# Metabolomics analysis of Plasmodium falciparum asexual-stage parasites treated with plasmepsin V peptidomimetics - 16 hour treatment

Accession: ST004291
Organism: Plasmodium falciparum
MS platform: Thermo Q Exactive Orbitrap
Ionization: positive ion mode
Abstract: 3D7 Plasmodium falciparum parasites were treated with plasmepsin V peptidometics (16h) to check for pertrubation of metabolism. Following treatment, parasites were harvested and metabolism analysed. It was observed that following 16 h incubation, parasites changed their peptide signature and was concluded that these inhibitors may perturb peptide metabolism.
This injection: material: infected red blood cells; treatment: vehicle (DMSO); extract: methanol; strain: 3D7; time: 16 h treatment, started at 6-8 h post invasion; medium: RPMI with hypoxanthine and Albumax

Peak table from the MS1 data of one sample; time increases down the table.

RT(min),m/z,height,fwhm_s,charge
15.42,540.742,1.5e5,52,-
15.42,204.005,1.2e5,65,-
15.42,938.568,1.2e5,51,-
15.42,177.879,1.1e5,45,-
15.42,456.351,6.7e4,26,-
15.42,809.608,6.6e4,12,-
15.42,958.540,6.1e4,30,-
15.42,137.046,5.2e4,12,-
15.42,928.542,5.0e4,9,-
15.42,176.891,4.8e4,6,-
15.42,510.663,4.4e4,8,-
15.43,378.785,3.1e5,50,-
15.43,676.655,2.8e5,60,-
15.43,838.611,2.3e5,60,1
15.43,576.699,2.1e5,53,-
15.43,440.786,1.8e5,54,-
15.43,578.698,1.2e5,53,-
15.43,739.655,7.2e4,6,-
15.43,268.104,6.1e4,27,-
15.43,343.598,5.6e4,10,-
15.43,652.609,3.9e4,22,-
15.45,476.743,3.8e5,54,-
15.45,740.654,1.9e5,52,-
15.45,778.609,1.4e5,44,-
15.45,908.565,7.1e4,6,-
15.45,759.629,6.1e4,10,-
15.45,742.651,5.9e4,18,-
15.45,462.922,4.6e4,11,-
15.45,340.314,4.4e4,18,-
15.45,340.191,4.3e4,18,-
15.45,350.057,4.0e4,9,-
15.45,171.005,3.7e4,7,-
15.47,265.131,3.6e5,83,1
15.47,234.840,2.4e5,63,-
15.47,452.698,1.7e5,47,-
15.47,378.214,1.6e5,47,2
15.47,269.053,1.1e5,12,-
15.47,255.062,7.0e4,22,-
15.47,307.009,5.3e4,6,-
15.47,398.324,5.0e4,11,-
15.47,1108.474,4.2e4,14,-
15.48,492.301,2.9e5,82,1
15.48,514.699,1.0e5,49,-
15.48,719.467,7.8e4,38,-
15.48,309.129,6.4e4,9,-
15.48,472.321,6.3e4,9,-
15.48,959.541,5.1e4,9,-
15.48,1009.521,4.6e4,9,-
15.50,880.563,5.2e4,11,-
15.50,347.085,5.0e4,12,-
15.50,1040.520,5.0e4,12,-
15.50,208.961,3.7e4,10,-
15.51,370.753,3.1e5,58,-
15.51,776.611,1.8e5,53,-
15.51,940.563,1.0e5,54,-
15.51,246.917,6.0e4,9,-
15.51,780.607,5.6e4,6,-
15.51,280.828,4.2e4,8,-
15.51,527.721,4.1e4,9,-
15.51,112.087,4.0e4,6,-
15.51,284.872,3.9e4,10,-
15.53,96.928,3.1e5,14,-
15.53,360.238,1.9e5,61,-
15.53,130.159,1.0e5,39,-
15.53,727.631,8.2e4,28,1
15.53,1078.474,7.1e4,20,-
15.53,300.204,6.6e4,19,-
15.53,552.654,6.1e4,9,-
15.53,112.931,3.9e4,18,-
15.53,240.874,3.8e4,33,-
15.55,285.241,6.2e4,9,-
15.55,231.121,5.0e4,17,-
15.55,1010.515,4.3e4,9,-
15.55,235.092,4.2e4,12,-
15.55,960.542,4.1e4,9,-
15.56,738.656,2.6e5,61,-
15.56,677.655,8.4e4,37,-
15.56,454.698,8.0e4,44,-
15.56,726.633,5.6e4,17,-
15.56,452.359,4.7e4,6,-
15.56,796.589,4.0e4,31,-
15.58,614.654,8.9e4,39,-
15.58,146.165,7.2e4,10,-
15.58,807.610,6.2e4,8,-
15.58,859.588,6.0e4,8,-
15.58,908.566,5.5e4,9,-
15.58,696.631,4.6e4,24,-
15.58,595.678,4.0e4,34,-
15.59,976.521,8.6e4,26,-
15.59,160.080,6.6e4,11,-
15.59,360.739,6.1e4,10,-
15.59,379.215,6.0e4,9,-
15.59,607.700,5.1e4,21,-
15.59,857.587,5.0e4,12,-
15.59,957.546,5.0e4,7,-
15.59,542.742,4.0e4,21,-
15.59,336.140,3.9e4,10,-
15.59,841.611,3.9e4,20,-
15.61,187.000,2.5e5,9,-
15.61,478.742,1.8e5,52,-
15.61,131.034,8.4e4,9,-
15.61,230.247,3.8e4,6,-
15.61,149.044,3.8e4,9,-
15.63,144.006,1.3e5,8,-
15.63,166.071,6.6e4,12,-
15.63,176.859,6.4e4,42,-
15.63,927.544,6.3e4,5,-
15.63,174.087,4.3e4,14,-
15.63,185.117,4.2e4,7,-
15.63,752.564,3.7e4,23,-
15.63,645.654,3.7e4,22,-
15.64,347.166,3.1e5,13,1
15.64,278.080,1.3e5,13,-
15.64,219.917,1.2e5,14,-
15.64,194.877,1.1e5,71,-
15.64,250.843,7.3e4,52,-
15.64,142.026,5.8e4,10,-
15.64,88.039,4.6e4,7,-
15.66,758.631,9.6e4,17,-
15.66,827.587,6.8e4,23,1
15.66,381.874,5.2e4,7,-
15.66,989.539,5.0e4,13,-
15.66,889.585,4.6e4,8,-
15.66,907.566,4.4e4,15,-
15.67,96.928,2.5e5,10,-
15.67,181.961,1.4e5,12,-
15.67,392.287,7.0e4,13,-
15.67,658.676,6.7e4,29,-
15.67,1038.520,6.4e4,8,-
15.67,681.740,5.7e4,9,-
15.67,790.630,5.5e4,4,-
15.67,393.311,4.8e4,9,-
15.67,608.700,4.8e4,7,-
15.69,284.171,3.1e5,25,1
15.69,319.873,7.3e4,10,-
15.69,1027.499,3.8e4,12,-
15.70,978.520,8.9e4,47,-
15.70,627.675,7.3e4,5,1
15.72,777.611,7.6e4,10,-
15.72,381.078,6.4e4,12,-
15.74,140.917,5.7e4,24,-
15.74,177.091,5.3e4,7,-
15.74,523.154,4.8e4,14,-
15.74,910.559,4.7e4,4,-
15.74,826.589,4.3e4,4,-
15.74,909.563,4.2e4,16,-
15.75,333.145,1.1e5,56,-
15.75,816.566,5.9e4,11,-
15.75,250.188,5.3e4,22,-
15.75,977.520,4.4e4,14,-
15.77,659.675,5.6e4,4,-
15.77,788.629,5.5e4,9,-
15.77,558.721,3.8e4,6,-
15.77,302.899,3.7e4,11,-
15.78,746.211,1.3e5,14,1
15.78,379.216,5.9e4,8,-
15.78,708.253,5.4e4,14,-
15.78,398.324,4.5e4,23,-
15.80,309.058,1.0e5,11,-
15.80,453.410,6.5e4,7,-
15.80,227.199,5.7e4,8,-
15.83,96.928,2.2e5,10,-
15.83,302.565,6.1e4,9,-
15.83,914.529,5.5e4,8,-
15.83,645.660,4.9e4,4,-
15.85,245.978,4.3e4,7,-
15.85,912.544,3.9e4,7,-
15.86,712.631,9.4e4,9,-
15.86,812.588,7.3e4,8,1
15.86,745.615,4.1e4,15,-
15.86,652.629,3.8e4,5,-
15.86,545.706,3.8e4,5,-
15.86,695.640,3.7e4,4,-
15.88,612.675,8.1e4,9,-
15.88,550.677,5.9e4,11,-
15.88,682.630,3.9e4,3,-
15.90,243.980,1.8e5,51,-
15.90,306.774,1.7e5,13,-
15.90,198.923,1.4e5,52,-
15.90,350.763,1.3e5,11,-
15.90,388.718,1.2e5,10,-
15.90,512.721,8.4e4,11,-
15.90,450.717,6.7e4,8,-
15.90,850.546,6.3e4,7,-
15.90,614.673,6.2e4,6,-
15.90,650.636,6.1e4,8,-
15.90,104.070,6.1e4,31,-
15.90,340.339,5.2e4,4,-
15.90,290.004,4.3e4,7,-
15.90,988.470,3.9e4,5,-
15.90,340.189,3.8e4,5,-
15.91,312.808,2.2e5,26,-
15.91,288.006,1.4e5,58,-
15.91,412.763,1.2e5,36,-
15.91,786.567,8.1e4,7,-
15.91,352.762,6.6e4,8,-
15.91,686.610,6.3e4,7,-
15.91,788.559,5.9e4,5,-
15.91,750.594,5.3e4,7,-
15.91,886.519,4.8e4,6,-
15.91,357.027,4.0e4,12,-
15.91,414.763,4.0e4,11,-
15.91,390.717,3.7e4,12,-
15.93,252.805,1.8e5,24,-
15.93,586.652,9.3e4,8,-
15.93,308.772,6.3e4,13,-
15.93,336.104,6.2e4,14,-
15.93,588.647,5.0e4,5,-
15.93,724.573,4.4e4,7,-
15.93,497.336,3.8e4,17,-
15.93,514.720,3.7e4,8,-
15.94,348.784,4.5e5,18,-
15.94,214.850,3.3e5,19,-
15.94,314.806,7.4e4,17,-
15.94,822.543,6.9e4,11,-
15.94,424.695,6.4e4,16,-
15.94,860.508,4.8e4,8,-
15.94,748.611,4.8e4,11,-
15.96,386.740,2.0e5,22,-
15.96,622.630,8.2e4,7,-
15.96,660.599,6.9e4,7,-
15.96,591.635,5.7e4,6,-
15.96,268.818,4.9e4,10,-
15.96,524.669,4.7e4,13,-
15.96,212.074,4.0e4,11,-
15.97,484.716,2.6e5,16,-
15.97,620.648,1.5e5,14,1
15.97,894.506,7.1e4,11,-
15.97,548.696,6.4e4,24,-
15.97,896.483,5.7e4,14,-
15.97,858.522,5.4e4,8,-
15.97,689.611,5.1e4,14,-
15.97,708.589,5.1e4,11,-
15.97,292.817,4.7e4,9,-
15.97,659.600,4.5e4,13,-
15.99,176.894,4.0e5,17,-
15.99,522.672,1.1e5,16,-
15.99,816.601,8.8e4,9,-
15.99,116.011,8.8e4,7,-
15.99,584.690,8.7e4,11,-
15.99,486.715,7.9e4,13,-
15.99,892.512,7.5e4,7,-
15.99,758.571,7.0e4,14,-
15.99,826.536,6.4e4,12,1
15.99,776.553,6.1e4,7,-
15.99,777.548,4.9e4,11,-
15.99,737.601,4.8e4,6,-
15.99,796.530,4.6e4,8,-
15.99,738.601,4.5e4,7,-
15.99,727.566,4.1e4,10,-
15.99,1028.445,3.8e4,9,-
16.01,446.761,4.1e5,13,-
16.01,350.782,1.3e5,16,-
16.01,778.645,8.3e4,7,-
16.01,854.557,7.9e4,11,-
16.01,546.736,7.7e4,10,-
16.01,658.603,6.5e4,15,-
16.01,740.689,5.8e4,4,-
16.01,670.635,5.2e4,8,-
16.01,194.084,4.6e4,10,-
16.01,787.591,4.4e4,6,-
16.01,650.655,3.8e4,6,-
16.01,820.564,3.8e4,6,-
16.01,340.327,3.6e4,9,-
16.02,122.081,4.1e5,24,1
16.02,272.872,3.0e5,10,-
16.02,544.738,2.6e5,10,-
16.02,582.693,2.3e5,11,-
16.02,408.805,1.9e5,11,-
16.02,506.782,1.6e5,9,-
16.02,680.669,1.4e5,10,-
16.02,718.624,1.2e5,11,1
16.02,370.849,1.0e5,8,-
16.02,319.071,8.9e4,13,-
16.02,448.761,8.8e4,12,-
16.02,642.713,8.1e4,11,-
16.02,856.546,6.6e4,11,-
16.02,688.608,6.0e4,17,-
16.02,222.112,5.6e4,10,-
16.02,952.532,5.5e4,9,-
16.02,456.351,5.4e4,22,-
16.02,319.161,4.9e4,7,-
16.02,410.804,4.8e4,8,-
16.02,98.984,4.6e4,6,-
16.02,1066.398,3.8e4,14,-
16.04,312.827,2.0e5,13,-
16.04,756.579,1.0e5,13,1
16.04,824.539,7.1e4,23,1
16.04,794.537,7.1e4,13,-
16.04,1030.437,5.8e4,6,-
16.04,893.513,5.3e4,9,-
16.04,990.488,5.1e4,9,-
16.04,508.780,4.8e4,6,-
16.04,914.576,4.6e4,6,-
16.04,199.169,4.6e4,16,-
16.04,342.265,4.4e4,7,-
16.04,200.076,3.9e4,15,-
16.05,682.667,5.0e4,10,-
16.05,805.568,4.4e4,10,-
16.05,571.660,4.3e4,11,-
16.05,640.624,4.2e4,14,-
16.05,775.558,4.1e4,15,-
16.07,298.096,7.0e4,23,-
16.07,998.429,4.5e4,13,-
16.07,572.657,4.4e4,5,-
16.07,641.618,4.2e4,11,-
16.07,818.596,3.7e4,8,-
16.09,400.147,1.7e5,25,-
16.09,932.461,8.2e4,11,-
16.09,388.739,7.5e4,18,-
16.09,930.467,6.3e4,14,1
16.09,786.582,5.9e4,8,-
16.09,299.712,4.7e4,13,-
16.09,669.635,4.5e4,4,-
16.09,298.992,4.3e4,12,-
16.09,1028.436,3.7e4,16,-
16.10,622.638,1.0e5,9,-
16.10,690.601,5.0e4,8,-
16.10,728.563,4.9e4,5,-
16.10,639.625,4.3e4,14,-
16.10,340.338,4.3e4,9,-
16.10,542.647,3.7e4,8,-
16.12,846.509,3.7e4,13,-
16.13,724.577,4.8e4,17,-
16.15,660.592,4.4e4,7,-
16.15,673.601,3.7e4,9,-
16.17,447.068,7.8e4,12,-
16.17,622.628,7.3e4,5,1
16.17,722.586,5.3e4,11,-
16.17,894.491,4.4e4,6,-
16.17,401.141,4.0e4,17,-
16.18,448.739,8.5e4,33,-
16.18,472.377,7.7e4,25,-
16.18,686.609,6.1e4,22,-
16.18,300.204,5.4e4,5,-
16.18,787.565,5.1e4,9,-
16.20,243.980,1.6e5,38,-
16.20,288.007,1.4e5,30,-
16.20,788.558,6.6e4,27,-
16.20,132.102,4.5e4,10,-
16.20,784.583,4.2e4,8,-
16.21,96.928,1.4e5,27,-
16.21,888.515,5.5e4,14,-
16.21,924.488,3.8e4,14,-
16.23,227.138,4.8e4,7,-
16.23,352.604,4.6e4,9,-
16.23,736.588,4.3e4,5,-
16.23,453.237,4.1e4,11,-
16.25,750.595,7.1e4,25,-
16.25,88.075,4.2e4,4,-
16.26,198.923,1.1e5,36,-
16.26,128.070,4.2e4,7,-
16.29,316.785,6.0e4,29,-
16.29,234.840,4.6e4,13,-
16.31,588.648,5.5e4,13,-
16.31,748.608,4.1e4,18,-
16.31,988.473,3.6e4,6,-
16.33,786.565,8.4e4,22,-
16.33,840.608,6.2e4,5,-
16.33,682.628,3.7e4,9,-
16.34,329.004,6.2e4,24,-
16.34,290.145,6.1e4,12,-
16.34,227.152,4.7e4,28,-
16.34,950.504,4.2e4,7,-
16.34,513.715,4.1e4,6,-
16.34,196.133,3.7e4,9,-
16.34,414.763,3.7e4,6,-
16.36,738.655,5.8e4,32,-
16.36,850.547,5.7e4,23,-
16.36,251.628,5.6e4,11,-
16.36,478.741,3.8e4,19,-
16.38,146.980,1.1e5,99,-
16.38,450.718,5.6e4,14,-
16.38,614.669,5.2e4,18,-
16.38,700.616,4.3e4,23,1
16.39,812.587,8.0e4,34,-
16.39,650.635,7.6e4,19,-
16.39,886.519,5.4e4,17,1
16.39,851.544,5.0e4,8,-
16.39,764.602,4.1e4,7,-
16.39,740.652,3.7e4,30,-
16.41,612.675,9.1e4,40,-
16.41,714.626,7.2e4,37,-
16.41,814.583,6.9e4,27,-
16.41,852.541,4.4e4,25,-
16.41,412.793,3.7e4,16,-
16.41,912.541,3.6e4,15,-
16.42,638.699,1.1e5,46,-
16.42,438.787,9.9e4,44,-
16.42,640.697,6.8e4,24,-
16.42,227.199,5.4e4,32,-
16.42,681.630,4.2e4,11,-
16.42,600.662,3.9e4,14,-
16.42,683.626,3.6e4,10,-
16.44,309.058,1.1e5,14,-
16.44,776.615,5.4e4,20,-
16.44,576.700,5.2e4,17,-
16.44,340.203,4.8e4,48,-
16.44,914.539,3.9e4,17,-
16.44,678.656,3.9e4,10,-
